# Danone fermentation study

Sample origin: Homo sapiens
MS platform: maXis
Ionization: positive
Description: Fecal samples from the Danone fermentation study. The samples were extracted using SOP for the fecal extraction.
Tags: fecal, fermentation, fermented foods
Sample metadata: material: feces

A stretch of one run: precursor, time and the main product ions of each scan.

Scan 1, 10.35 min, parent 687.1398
mass/charge	rel_int
687.1391	999
685.4377	920
679.4602	42
685.1542	39
267.1789	33
447.2969	26
215.1440	26
685.3455	25
117.0909	25
467.3098	23
438.2893	22
389.2543	21
496.3307	21
505.3348	21
244.1682	20
233.1761	19

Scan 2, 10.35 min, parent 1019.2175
mass/charge	rel_int
1019.2126	999
1017.6840	159
1016.7311	97
1016.2328	96
1017.2351	76
563.3746	29
1015.7207	26
1015.2043	26
737.4934	22
679.4680	22
795.5489	21
853.5900	21
621.4109	17
796.5439	14
505.3282	14
854.5932	14
995.1902	13
911.6312	12
1015.7817	12
994.6723	11
447.2869	11
1017.5221	10
912.6501	10
680.4664	10
117.0885	9
969.6795	9
87.0470	9
175.1315	8

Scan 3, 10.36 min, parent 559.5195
mass/charge	rel_int
559.5211	999
87.0432	91
556.3934	58
469.3152	56
557.2737	50
557.5094	47
557.4135	42
557.3767	39
493.4133	38
139.0787	37
321.2503	35
373.1407	35
515.3171	35
518.7643	35
322.9745	34
531.8882	32
557.4489	31
89.0646	30
391.1651	30
222.9765	29
378.2003	29
366.1404	27
99.0624	26
170.9975	26
393.1074	26
550.4696	26
337.0528	25
457.2929	25

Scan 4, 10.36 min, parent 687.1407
mass/charge	rel_int
687.1381	999
685.4357	795
685.1523	52
679.4646	36
175.1346	31
438.2896	27
99.0806	25
117.0913	25
325.2208	24
247.8322	23
447.2923	21
505.3297	21
233.1735	21
267.1757	20
186.1233	20
409.2684	20
81.0302	19
215.1442	19
467.3115	18
563.3727	18
389.2532	17
621.4192	17
157.1206	17
244.1648	17
305.8727	16
101.0960	16

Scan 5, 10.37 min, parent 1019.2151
mass/charge	rel_int
1019.2099	999
1016.7292	121
1017.6849	116
1016.2291	110
1017.2236	56
1015.7041	53
737.4957	36
621.4184	22
679.4623	21
994.6821	20
795.5421	20
1015.2253	19
1017.5475	18
87.0453	15
912.6171	14
505.3361	14
853.5900	13
389.2555	12
175.1297	12
738.5145	11
854.5807	11
563.3832	11
564.3831	11
911.6544	11
115.0737	11
969.6743	11
680.4438	10
796.5527	10

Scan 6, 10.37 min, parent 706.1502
mass/charge	rel_int
365.1333	999
706.1464	623
686.8114	276
687.1364	193
366.1371	126
87.0435	116
687.4739	98
365.0911	86
337.1107	77
702.5194	66
703.8235	62
687.8066	61
704.4721	55
703.5600	54
704.1432	54
554.3680	52
702.5953	52
583.4032	51
703.6735	49
329.1971	48
307.7091	43
495.2651	42
553.4044	42
703.5057	42
278.9287	41
355.0673	39

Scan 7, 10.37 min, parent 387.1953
mass/charge	rel_int
387.2008	999
385.2519	429
341.2059	105
385.1868	66
383.7757	61
384.9932	61
137.0773	56
148.9949	51
316.9805	51
371.1656	44
180.1088	39
216.9220	39
385.3490	37
342.1973	34
344.0210	34
384.2756	34
82.9430	32
304.9830	32
179.0910	31
338.8893	29
90.9737	27
296.1896	27

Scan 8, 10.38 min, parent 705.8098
mass/charge	rel_int
365.1353	999
705.8107	592
687.1366	286
687.4724	262
686.7943	242
366.1371	198
704.1587	130
703.8239	120
702.5094	61
175.1326	61
367.1380	57
215.1463	54
561.3649	51
702.6114	51
619.4000	50
702.5585	48
258.1668	47
686.1099	47
360.2576	42
703.5540	42
309.1320	41
447.8260	41
428.6705	39
703.5112	38
607.1428	37

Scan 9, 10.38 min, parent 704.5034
mass/charge	rel_int
365.1347	999
687.1270	228
267.1778	155
702.5076	154
686.8096	149
701.5118	145
366.1366	136
701.4354	107
563.3730	99
226.9529	85
702.4083	85
702.4409	77
305.8762	76
229.1398	75
700.7888	75
108.0859	70
132.9866	70
420.2583	63
701.5662	60
702.1663	60
389.9109	57
522.3220	57
641.4361	57
702.8291	56
287.1803	54
377.2490	54

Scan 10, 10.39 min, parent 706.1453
mass/charge	rel_int
706.1467	999
365.1358	848
366.1432	377
687.1387	269
686.7978	230
704.4948	189
687.4725	164
704.1457	147
247.8270	126
186.1278	92
687.8115	90
703.8142	84
175.1343	77
365.0804	77
101.0973	67
688.1519	65
702.4766	64
87.0439	61
703.4041	58
409.2845	57
81.0271	52
305.8739	52
703.8879	52
337.0917	51
380.2353	47
467.8112	47
367.1434	45
603.4067	45

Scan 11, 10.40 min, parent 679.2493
mass/charge	rel_int
365.1362	999
337.1045	597
366.1372	205
677.4059	190
338.1095	169
663.4613	161
117.0893	95
267.1769	92
175.1316	83
495.2633	82
325.2283	75
157.1190	69
664.4617	67
607.3939	66
409.2650	63
247.8272	61
496.3356	60
447.2952	58
438.2863	49
87.0437	49
99.0773	48
440.2043	46
552.3322	45
186.1240	42
339.1089	42
383.1390	42
439.1993	42
603.4232	39

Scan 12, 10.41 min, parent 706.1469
mass/charge	rel_int
706.1472	999
365.1357	832
686.8049	199
704.4801	154
687.1439	149
366.1365	134
703.8217	106
687.4648	78
87.0441	76
704.1511	71
702.4988	67
703.5225	59
115.0766	47
200.1227	43
267.1776	40
325.2231	39
687.8091	36
702.7431	34
306.2101	32
175.1310	30
316.7077	30
409.2750	30
186.1241	29
621.4211	29
287.1818	28
445.2801	28
679.4612	28
247.8303	27

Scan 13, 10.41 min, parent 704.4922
mass/charge	rel_int
365.1354	999
87.0457	226
366.1418	202
687.1498	142
699.4941	105
445.2838	97
701.5038	96
701.4246	93
669.4275	90
686.7871	90
702.5132	81
702.8362	75
247.8271	74
437.7833	71
567.3743	70
226.9519	68
503.3174	68
417.2604	67
313.2065	66
215.1405	65
157.1218	63

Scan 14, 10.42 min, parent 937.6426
mass/charge	rel_int
937.6404	999
934.1667	578
934.6584	308
935.6624	279
935.1292	237
914.1961	199
737.5143	154
226.9486	148
685.4301	148
934.6048	138
935.4963	135
337.0958	128
914.6317	128
933.6245	128
597.3897	122
706.4863	119
709.7304	119
843.2322	119
157.1236	116
860.5950	109
915.1365	109
132.0971	106
898.4057	106
934.9974	106
503.3253	100
274.1080	96
604.3930	96
801.4178	96

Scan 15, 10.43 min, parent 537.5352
mass/charge	rel_int
282.2795	999
537.5382	505
283.2796	158
299.3029	158
300.3072	70
281.2945	65
284.2875	41
168.0111	24
111.1182	23
519.5264	22
300.2677	21

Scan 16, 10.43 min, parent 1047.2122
mass/charge	rel_int
1047.2128	999
1044.7235	159
1045.2590	110
87.0434	108
1045.2200	96
1044.2163	94
337.1053	78
1024.2020	71
1045.6659	71
1019.2048	67
1043.3049	53
233.1730	43
1043.2393	41
1042.7184	40
81.0316	35
1018.6918	34
341.1876	33
687.5555	33
952.9353	33
186.1214	31
705.4701	31
985.8796	30
1044.8903	30
445.2589	29
185.1151	28
679.4583	28
966.2220	28
1037.7177	28

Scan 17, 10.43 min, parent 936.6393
mass/charge	rel_int
936.6340	999
934.6709	320
932.1416	260
934.1576	243
914.1359	113
932.6326	113
934.3311	109
933.6636	92
933.1377	86
81.0299	84
914.6450	84
90.9733	71
306.7240	71
271.1605	65
337.1013	60
918.6154	60
417.2481	59
501.0023	59
420.2978	57
901.2948	55
902.1123	55
480.7999	52
879.9214	52
687.7998	51
789.0625	51
933.7157	51
933.8471	51
287.1834	49

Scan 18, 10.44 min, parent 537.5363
mass/charge	rel_int
282.2801	999
537.5383	637
283.2818	240
299.3075	240
281.2965	179
300.3119	103
310.3140	27
254.2464	24
284.2857	24

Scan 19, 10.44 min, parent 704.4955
mass/charge	rel_int
365.1363	999
704.4858	264
87.0437	241
117.0921	165
233.1735	154
229.1400	150
702.5000	139
366.1404	97
467.8133	96
445.2904	92
272.1849	90
641.4506	85
101.0976	79
247.8310	78
621.4235	77
302.7126	75
690.4667	72
701.4681	72
699.1473	69
266.8508	68
267.1820	67
331.2125	67
342.9112	67
99.0795	66

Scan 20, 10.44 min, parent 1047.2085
mass/charge	rel_int
1047.2113	999
1044.2261	154
1045.2405	150
1044.7383	143
417.2485	73
1023.7072	71
87.0421	55
1044.2825	52
1018.7272	49
487.3298	42
1043.2327	40
261.1712	33
737.5113	33
457.2695	32
795.5574	30
117.0895	28
313.1610	28
647.2652	27
686.1217	27
621.4106	27
911.6441	27
186.1149	26
239.1679	26
1002.9629	26
1033.6075	26
212.9844	25
408.7021	25
467.2965	25

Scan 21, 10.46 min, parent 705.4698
mass/charge	rel_int
705.4686	999
365.1368	610
87.0459	194
679.4606	147
81.0306	115
366.1395	107
99.0791	104
117.0904	103
703.8144	100
325.2221	77
186.1241	71
661.4590	68
505.3398	65
233.1728	64
687.1391	62
244.1660	59
380.2422	57
686.7999	51
101.0979	47
200.1227	47
702.8445	45
331.2286	43
702.5151	43

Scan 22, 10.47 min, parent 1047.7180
mass/charge	rel_int
1047.7194	999
1044.7349	232
1045.2267	215
1044.2310	155
87.0445	90
1024.6998	84
1024.2113	82
1045.7407	64
1023.7050	53
261.1703	30
796.5497	30
175.1357	27
853.5855	27
1019.2026	27
911.6209	26
487.3257	25
563.3790	24
101.0936	23
559.5130	23
1025.2422	22
1045.6346	22
145.0679	21
345.2290	21
795.5442	21
447.2859	20
1025.6979	20
117.0910	20
969.5219	20

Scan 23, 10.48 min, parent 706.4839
mass/charge	rel_int
706.4857	999
365.1348	236
704.1538	92
704.4859	75
704.8362	73
87.0443	53
704.9735	50
467.3087	49
703.8215	48
366.1391	47
117.0896	29
233.1734	28
447.2953	26
679.4524	25
704.5868	24
438.2859	24
389.2587	24
200.1213	23
186.1275	21
437.2897	21
686.8077	21
175.1338	20
545.3686	19
699.8376	19
215.1467	19
258.1637	19
306.2064	18
344.9004	18

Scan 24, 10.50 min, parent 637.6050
mass/charge	rel_int
101.0714	999
282.2782	138
634.5078	138
87.0439	86
337.1084	84
538.5491	82
365.1394	73
537.5330	70
102.0741	68
282.3018	56
634.4436	52
582.2139	50
635.4930	49
299.3046	46
338.1077	46
281.2966	44
559.3536	44
634.3487	44
200.1157	42
245.2339	41
283.2844	38
183.0638	37
326.2068	37
428.2794	37
101.0502	36
591.5967	36
437.2291	34
436.9761	33

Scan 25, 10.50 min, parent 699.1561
mass/charge	rel_int
696.1328	999
305.8767	734
186.1251	725
696.4761	725
117.0898	720
87.0441	697
560.5251	697
247.8310	678
696.7991	678
554.3749	585
559.5188	585
447.2989	571
467.3139	539
244.1664	483
438.2836	460
233.1781	441
99.0807	428
175.1328	395
679.4669	395
267.1782	390
101.0974	386
258.1649	353
438.7888	353
496.3296	353
696.9882	348
166.1001	339
185.1155	325
203.1323	325

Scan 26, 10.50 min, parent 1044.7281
mass/charge	rel_int
87.0432	999
1024.2120	924
563.3743	469
1025.1859	462
389.2490	443
203.1303	393
1042.7423	387
261.1663	381
81.0297	325
1037.7024	325
737.5148	312
1024.7438	312
311.1933	287
1023.6959	287
823.5465	268
1041.7933	268
166.1292	250
321.9668	250
559.5315	244
115.0809	237
603.4197	237
881.5582	237
99.0797	231
185.1398	231
457.3029	231
505.3371	231
1025.7170	225
271.2049	219

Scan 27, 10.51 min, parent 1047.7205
mass/charge	rel_int
1047.7196	999
1045.2385	177
1044.7301	151
1044.2323	134
1045.7531	118
87.0440	59
563.3840	37
1023.7100	34
1024.1783	29
911.6316	28
1025.2003	28
99.0795	27
1024.6952	24
737.5032	24
960.6759	23
995.1785	21
1025.6907	21
621.4102	20
1046.1144	20
350.2359	18
680.4608	18
101.0936	18
175.1373	18
291.2205	18
912.6467	18
1041.6343	17
679.4539	17
918.9533	17

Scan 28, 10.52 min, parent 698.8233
mass/charge	rel_int
559.5158	999
87.0443	794
695.4817	605
696.4689	569
117.0916	549
560.5141	546
447.2886	446
175.1347	423
695.7268	423
525.8547	357
696.8047	347
233.1744	331
81.0297	324
505.3380	298
695.9814	275
99.0808	261
215.1409	261
621.4079	261
247.8367	255
157.1228	251
200.1229	241
467.3075	228
680.7094	215
360.2520	208
337.1034	202
429.2808	202
679.4581	202
157.1016	199

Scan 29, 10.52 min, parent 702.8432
mass/charge	rel_int
365.1366	999
87.0429	842
699.4727	716
438.2879	702
117.0900	548
186.1216	525
233.1729	497
215.1450	451
699.9832	428
700.4739	387
409.2685	373
563.3698	373
273.1877	368
679.4517	336
447.2961	331
698.9432	327
383.2626	315
371.2381	313
621.4285	309
438.7813	295
175.1290	290
505.3227	285
247.8307	269
267.1787	269
286.8623	269
387.2357	267
305.8736	265
228.8174	251

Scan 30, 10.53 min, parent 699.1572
mass/charge	rel_int
117.0882	999
87.0450	798
696.1329	649
467.3044	572
679.4606	519
696.4813	505
696.8047	498
447.2911	452
200.1204	445
233.1742	410
247.8250	385
409.2649	374
215.1442	371
175.1313	360
697.1423	350
438.2889	342
467.8076	325
697.4999	325
380.2397	318
560.5243	318
559.5132	311
389.2511	296
305.8659	293
325.2234	290
661.4695	275
695.7335	272
448.2990	265
81.0297	258

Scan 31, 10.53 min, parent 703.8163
mass/charge	rel_int
365.1337	999
117.0914	880
703.8137	533
175.1319	404
87.0443	385
186.1242	360
447.2961	327
81.0322	297
247.8313	292
496.3283	287
505.3311	283
679.4618	258
621.4254	248
286.8553	246
563.3775	244
438.2889	229
233.1726	224
99.0796	220
701.5149	212
389.2512	209
363.9126	207
325.2216	205
700.4782	202
525.3430	195
699.1525	192
380.2476	183
305.8758	176
306.2066	176

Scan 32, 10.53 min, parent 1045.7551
mass/charge	rel_int
1045.7460	999
1044.2295	730
87.0454	546
621.4077	267
911.6232	252
1024.2062	245
81.0298	238
795.5400	192
203.1254	187
970.6757	184
796.5406	170
853.5726	133
1042.7544	133
116.0794	129
563.3879	129
679.4630	129
737.5054	129
1023.7256	126
186.1245	121
475.2854	121
1015.0680	116
261.1685	114
157.1240	109
101.0965	107
1024.6897	107
622.4412	104
912.6221	104
738.4922	102

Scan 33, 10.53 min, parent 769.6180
mass/charge	rel_int
769.6156	999
707.1649	85
101.0696	77
559.5371	60
767.8703	56
706.1508	52
765.4848	51
226.9548	50
642.6458	45
728.1250	44
284.2666	43
317.0599	40
726.1725	40
767.7677	40
633.5192	39
101.0991	38
377.2389	38
766.5527	38
117.0906	37
81.0345	36
298.8583	36
465.2903	36
496.8328	36
767.5586	36
457.2709	35
705.8038	35
356.9350	34
423.2498	34

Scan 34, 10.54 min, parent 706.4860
mass/charge	rel_int
706.4857	999
365.1360	102
704.4970	74
704.8315	60
215.1460	35
703.8133	33
87.0433	32
117.0902	29
409.2696	27
186.1236	26
175.1333	26
704.1560	24
447.2955	20
389.2539	20
325.2213	20
438.2878	19
99.0792	19
496.3301	18
101.0967	18
563.3760	18
366.1400	17
679.4540	17
467.3056	16
331.2073	15
306.2095	15
247.8311	14
545.3654	14
267.1754	14

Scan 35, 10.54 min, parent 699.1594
mass/charge	rel_int
87.0431	999
679.4611	784
117.0902	764
215.1444	619
467.3080	605
696.4682	579
175.1342	576
438.2892	466
505.3321	450
621.4153	427
380.2480	413
81.0312	403
447.2965	391
467.8124	364
267.1773	347
302.2107	324
496.3311	324
99.0809	321
305.8684	318
563.3712	295
695.4745	295
680.4565	278
496.8322	275
331.2125	251
351.2207	248
409.2594	248
417.2572	235
244.1708	228

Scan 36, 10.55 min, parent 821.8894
mass/charge	rel_int
821.8860	999
819.8991	457
820.2325	391
818.5763	250
819.2366	225
818.9143	190
685.4312	176
763.5779	172
819.5949	172
817.8566	158
337.1063	148
87.0374	144
496.0620	141
559.5217	137
769.5468	130
786.0152	130
819.1667	130
115.0740	127
261.1612	127
137.0938	123
475.2910	123
191.1361	120
707.8356	120
817.7484	120
496.3351	116
819.9742	116
256.1812	113
611.7622	113

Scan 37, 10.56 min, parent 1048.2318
mass/charge	rel_int
1048.2290	999
1046.6985	369
1045.2422	141
1045.7551	95
1046.2438	82
1044.2386	57
87.0442	57
1044.7344	53
99.0779	28
1046.3654	28
1023.6973	24
795.5438	22
737.5142	22
175.1336	22
81.0314	20
203.1241	18
854.5805	18
853.5725	18
1024.2126	18
313.1987	18
621.4103	18
911.6436	17
796.5674	16
969.6772	14
198.1199	14
1040.8015	14
1043.7498	14
680.4697	13

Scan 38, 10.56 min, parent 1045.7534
mass/charge	rel_int
1045.7480	999
1044.2290	617
795.5389	550
737.4934	412
1024.6952	393
389.2469	374
738.5045	374
679.4686	344
87.0429	333
911.6208	314
1023.6896	311
853.5592	292
854.5904	281
88.0487	258
175.1302	254
621.4097	247
1024.2125	247
505.3367	232
680.4680	225
563.3713	209
157.1218	183
1043.2877	176
145.0889	168
353.2476	165
796.5398	165
331.2123	157
387.2341	157
447.3086	157

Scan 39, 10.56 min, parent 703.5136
mass/charge	rel_int
365.1390	999
679.4586	825
447.2942	745
505.3346	656
409.2671	641
186.1250	621
325.2225	611
117.0908	606
87.0428	579
389.2495	577
467.3101	527
99.0806	519
175.1323	504
305.8757	482
563.3840	482
699.9795	472
81.0306	428
101.0979	393
496.3351	388
438.2872	363
680.4601	360
698.8227	343
700.4807	338
621.4175	328
267.1759	323
380.2409	318

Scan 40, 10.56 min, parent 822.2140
mass/charge	rel_int
820.2389	999
820.5615	979
822.2257	950
87.0426	517
818.9173	379
818.5793	345
819.2401	330
819.9164	320
820.6393	320
786.5344	315
820.4801	261
117.0985	222
706.4945	222
815.2719	212
661.4454	207
818.6384	207
332.9165	202
523.4156	197
698.7933	192
765.5425	167
820.1293	167
99.0807	162
656.3585	162
121.1023	158
200.1245	158
415.0212	158
634.4359	158
723.4705	158

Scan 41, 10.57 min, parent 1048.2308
mass/charge	rel_int
1048.2306	999
1046.7052	267
1045.7511	132
1045.2368	124
1046.2466	96
1044.7203	44
117.0914	42
1044.2291	32
679.4556	24
795.5379	22
1024.2039	22
737.5059	20
1024.7015	17
853.5823	16
99.0791	15
1044.5741	15
621.4231	14
970.6733	14
233.1703	13
186.1220	12
969.6678	12
417.2531	12
87.0461	11
1023.7070	10
1045.1075	10
215.1448	10
505.3354	10
854.5675	9

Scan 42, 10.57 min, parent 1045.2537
mass/charge	rel_int
1045.2493	999
621.4204	231
87.0446	222
563.3783	185
853.6088	160
505.3388	153
679.4675	149
1024.6953	147
1042.7501	147
117.0930	145
912.6246	145
1024.1969	130
545.3585	122
1043.3018	120
291.2126	113
795.5385	113
796.5521	113
389.7861	111
853.5563	109
854.5747	107
1023.6755	107
447.3068	105
970.6774	105
117.0760	101
737.5001	101
99.0777	99
389.2541	94
913.6374	94

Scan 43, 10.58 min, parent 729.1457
mass/charge	rel_int
685.4331	999
686.4403	446
706.4844	378
706.1493	361
725.5881	321
727.4756	320
726.5944	227
706.8176	212
687.4383	157
707.1480	125
725.5023	107
725.8364	103
727.5876	95
726.1622	65
707.4916	64
705.7950	58
726.4995	55
725.4004	47
681.6367	46
117.0928	45
513.8053	45
689.4470	44
200.1220	37
706.9103	37
705.8490	36
725.9763	33
723.2309	30
692.4578	29

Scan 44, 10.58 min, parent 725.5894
mass/charge	rel_int
685.4348	999
725.5922	527
686.4360	312
706.4847	282
706.1475	178
706.8135	162
687.4490	102
723.5175	102
707.1501	69
723.5968	51
705.4560	50
722.1684	50
694.9987	49
722.4904	49
331.2156	44
337.0999	44
723.8347	44
447.3096	43
723.0051	41
338.1107	34
283.3430	33
707.4674	33
81.0328	33
636.8925	32
721.8371	31

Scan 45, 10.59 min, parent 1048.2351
mass/charge	rel_int
1048.2290	999
1046.7029	206
1045.7518	150
1045.2474	139
1046.2495	90
1044.7234	42
87.0441	31
1044.2401	28
853.5897	20
1024.2091	17
1023.7076	17
795.5403	16
621.4205	16
447.2876	15
679.4489	14
911.6261	12
737.5028	12
796.5538	12
563.3701	11
1045.6549	10
738.5027	10
969.6625	10
1028.7206	9
1046.4487	9
487.3180	8
912.6367	8
1025.7278	8
1045.3613	8

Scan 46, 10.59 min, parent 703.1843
mass/charge	rel_int
365.1316	999
117.0898	807
438.2895	771
679.4589	734
267.1801	729
305.8706	692
389.2507	660
101.0963	629
447.2909	589
175.1335	556
525.3568	529
325.2141	519
233.1695	516
699.9776	500
467.3092	495
699.4895	453
505.3348	437
248.1638	418
438.7910	410
273.1900	405
621.4076	380
286.8596	368
313.1976	355
244.1678	345
554.3722	341
87.0436	334
99.0791	330

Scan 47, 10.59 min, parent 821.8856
mass/charge	rel_int
821.8878	999
87.0431	274
819.9009	240
820.2446	192
818.2601	165
820.3843	162
101.0738	133
803.5588	133
818.9209	130
791.5385	123
706.4842	114
337.1038	107
706.2709	103
706.8149	103
818.6051	101
106.9678	98
475.2855	98
788.2187	98
803.2137	98
709.4535	94
421.2835	89
133.0818	87
818.7704	87
655.4331	85
377.2299	80
764.7800	78

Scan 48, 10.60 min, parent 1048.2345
mass/charge	rel_int
1048.2318	999
1045.7543	135
1046.7186	130
1045.2455	110
1046.2521	70
1044.7275	47
1044.2231	41
853.5871	25
795.5456	21
737.4957	21
186.1215	16
911.6308	16
117.0920	15
389.2478	14
175.1331	12
738.5028	12
99.0785	12
679.4650	11
1045.1368	10
1046.5903	10
273.1626	10
447.2940	10
1023.7088	9
1046.4513	9
302.2101	9
563.3869	8
157.1195	8
603.4092	8

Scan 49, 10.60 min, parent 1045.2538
mass/charge	rel_int
1045.2469	999
87.0426	475
853.5836	356
679.4593	326
447.2914	289
795.5384	284
737.5108	237
621.4146	215
117.0876	213
505.3305	210
1027.6954	208
563.3788	200
969.6652	195
970.6556	173
233.1798	168
175.1309	161
157.1261	158
912.6261	153
99.0797	146
911.6149	139
1023.6985	134
738.4902	131
1028.7203	121
681.4662	119
680.4660	109
936.1968	106
197.1149	104
351.1253	96

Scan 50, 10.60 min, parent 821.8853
mass/charge	rel_int
821.8863	999
820.2297	222
819.8990	170
337.1069	125
87.0448	113
117.0905	100
586.7117	88
818.2531	86
706.4797	84
818.0817	84
806.5450	77
685.4580	76
753.6146	76
819.5819	72
510.8395	70
819.1190	65
215.1379	64
365.1381	64
728.5212	62
539.3672	60
434.3564	57
257.1397	55
807.3859	55
99.0791	53
691.9670	53
287.1659	52
468.3277	52
485.2687	52

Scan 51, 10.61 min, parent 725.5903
mass/charge	rel_int
685.4355	999
725.5930	766
706.4840	488
686.4386	422
706.1511	358
706.8195	349
723.5165	124
723.5919	108
723.8443	107
687.4266	83
723.9913	56
87.0450	55
186.1263	55
723.1703	55
706.7537	51
685.3396	50
722.4875	49
365.1431	48
707.1486	48
203.1280	47
705.4639	47
396.9297	42
723.2755	41
244.1647	38
708.1733	38
721.4713	38
707.4011	36
